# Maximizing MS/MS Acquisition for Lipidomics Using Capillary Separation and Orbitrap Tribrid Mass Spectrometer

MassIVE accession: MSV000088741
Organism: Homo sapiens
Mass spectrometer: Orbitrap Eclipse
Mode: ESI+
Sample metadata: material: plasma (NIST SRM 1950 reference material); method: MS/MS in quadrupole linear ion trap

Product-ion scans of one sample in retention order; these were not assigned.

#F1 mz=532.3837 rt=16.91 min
104.1240(100%); 184.0930(12%)

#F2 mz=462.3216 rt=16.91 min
72.9680(13%); 167.0231(12%); 191.1600(18%); 247.1470(41%)
315.2090(18%); 340.9970(17%); 358.9740(100%); 371.2320(99%)
427.3470(38%); 429.0251(31%)

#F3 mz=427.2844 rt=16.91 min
57.0580(10%); 71.0451(14%); 81.1020(3%); 97.0981(3%)
121.1320(12%); 139.1640(29%); 149.0541(3%); 185.1470(28%)
203.0670(100%); 371.2310(22%)

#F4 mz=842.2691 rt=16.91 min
179.0560(44%); 193.0770(37%); 235.1850(43%); 321.3640(66%)
625.9830(31%); 642.3510(23%); 654.2090(20%); 668.1040(22%)
684.0601(34%); 698.1091(100%)

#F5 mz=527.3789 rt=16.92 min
184.0961(100%); 185.0381(63%); 186.0361(71%); 187.0251(17%)
509.4120(7%)

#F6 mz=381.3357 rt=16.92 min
99.1251(12%); 107.1401(29%); 135.1581(75%); 137.1541(17%)
149.1541(43%); 151.1351(18%); 163.1080(20%); 165.1570(16%)
247.2701(45%); 265.2461(100%)

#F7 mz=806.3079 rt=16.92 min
80.9300(11%); 83.0371(12%); 85.9670(10%); 97.0681(8%)
184.0571(100%); 292.1550(11%); 310.1430(13%); 490.0740(10%)
770.3160(8%); 788.3441(59%)

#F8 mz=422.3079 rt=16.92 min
56.9861(7%); 71.0181(5%); 109.0670(5%); 117.1280(6%)
127.1470(30%); 136.9730(20%); 149.0091(5%); 195.0740(4%)
202.1050(4%); 286.3470(100%)

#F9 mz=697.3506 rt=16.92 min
86.0840(9%); 119.1161(100%); 132.9890(9%); 270.2400(8%)
279.1030(9%); 301.1440(11%); 513.4180(12%); 514.4020(39%)
637.4600(10%); 638.3890(24%)

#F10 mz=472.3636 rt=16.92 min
71.0790(9%); 123.1340(8%); 127.1691(6%); 153.0121(65%)
194.9730(9%); 213.0880(100%); 265.1690(23%); 286.2761(17%)
372.3300(8%); 401.0001(6%)

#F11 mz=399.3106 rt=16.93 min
54.9260(34%); 56.9750(77%); 71.0380(34%); 83.0950(45%)
101.0660(52%); 111.0470(34%); 199.0620(100%); 299.1681(35%)
339.2751(38%); 381.2931(35%)

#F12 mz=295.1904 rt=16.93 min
56.9870(6%); 72.9611(21%); 90.9861(20%); 95.0520(3%)
225.0311(100%); 227.0401(16%); 228.9690(3%); 277.1910(3%)

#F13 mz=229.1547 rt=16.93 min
54.9060(13%); 57.0000(7%); 68.9620(21%); 95.0540(12%)
100.0360(100%); 105.0900(7%); 108.0451(13%); 114.0851(11%)
115.0520(10%); 121.0010(19%)

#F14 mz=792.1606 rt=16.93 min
98.0780(8%); 112.1040(17%); 126.0700(10%); 140.0601(6%)
151.0751(9%); 168.0460(100%); 170.1560(20%); 184.0631(10%)
196.1140(26%); 214.1490(72%)

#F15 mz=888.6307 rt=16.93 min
85.9280(7%); 146.8900(27%); 183.9520(10%); 341.2090(17%)
363.1691(3%); 487.2630(96%); 488.2380(7%); 546.4171(100%)
547.2510(9%)

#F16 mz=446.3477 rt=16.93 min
67.0230(14%); 72.9860(14%); 99.0540(44%); 187.1620(31%)
203.1180(15%); 297.3531(22%); 299.2780(100%); 359.0530(14%)
360.0060(35%); 411.3571(83%)

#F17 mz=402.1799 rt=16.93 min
99.0281(80%); 171.1181(44%); 221.0000(43%); 221.9960(54%)
225.0050(72%); 226.0350(100%); 239.0170(60%); 239.9890(77%)
296.1071(70%); 347.2260(66%)

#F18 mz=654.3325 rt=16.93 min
184.0230(10%); 393.0981(6%); 525.1851(27%); 581.2761(100%)
637.3311(62%)

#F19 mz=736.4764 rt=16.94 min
184.0670(100%); 210.1761(5%); 211.1880(7%); 212.1451(10%)
213.1780(4%); 256.1581(3%); 257.1620(6%); 257.9691(5%)

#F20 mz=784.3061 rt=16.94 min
80.9901(8%); 95.1060(17%); 97.0700(6%); 109.0840(7%)
155.1000(5%); 169.1240(8%); 184.0981(27%); 267.2670(18%)
306.2180(7%); 310.3200(100%)

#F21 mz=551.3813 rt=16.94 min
104.1160(57%); 221.0310(28%); 223.0840(25%); 225.0110(20%)
226.9930(18%); 239.1210(39%); 240.1170(24%); 241.0150(28%)
299.0740(17%); 493.3611(100%)

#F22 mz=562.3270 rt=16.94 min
60.0321(5%); 86.0810(25%); 88.1060(18%); 104.0910(11%)
162.8961(49%); 341.2960(7%); 415.1880(7%); 503.2451(100%)
526.5511(5%); 544.3671(4%)

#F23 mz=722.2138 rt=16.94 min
68.9610(26%); 73.9710(26%); 83.0940(28%); 95.0320(27%)
112.0881(26%); 126.1550(36%); 140.0320(29%); 184.0511(100%)
196.2080(19%); 490.0960(80%)

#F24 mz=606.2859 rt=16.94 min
104.0820(16%); 146.9130(14%); 184.1120(100%); 262.9910(20%)
268.0391(64%); 283.8800(16%); 293.9641(17%); 322.0310(97%)
487.2180(40%); 546.3151(43%)

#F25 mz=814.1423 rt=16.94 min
86.0941(37%); 184.0061(64%); 318.1730(37%); 336.1350(74%)
569.9530(35%); 642.1201(52%); 712.2750(29%); 726.1770(100%)
778.4051(48%); 796.5460(61%)

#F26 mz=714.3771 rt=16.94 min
119.0110(28%); 146.9721(10%); 184.0030(100%); 283.1701(19%)
341.1261(10%); 487.2671(12%); 531.3340(11%); 546.3231(16%)
655.3271(11%); 697.2720(10%)

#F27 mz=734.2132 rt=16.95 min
112.1470(9%); 126.1301(15%); 140.1080(21%); 154.1730(19%)
193.1600(7%); 210.2090(100%); 212.1591(42%); 220.1790(18%)
238.1561(18%); 256.0750(71%)

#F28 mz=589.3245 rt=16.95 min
71.1030(4%); 88.1240(74%); 89.1261(16%); 286.2950(100%)
426.3481(3%); 571.4791(4%); 572.2941(43%)

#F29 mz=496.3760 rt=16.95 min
133.1461(29%); 177.1281(10%); 184.0800(100%); 283.2071(31%)
313.3290(4%); 478.4020(15%)

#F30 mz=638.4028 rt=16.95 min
86.1090(5%); 184.1371(100%); 525.1530(4%); 526.1650(9%)
581.2061(4%); 582.3070(22%)
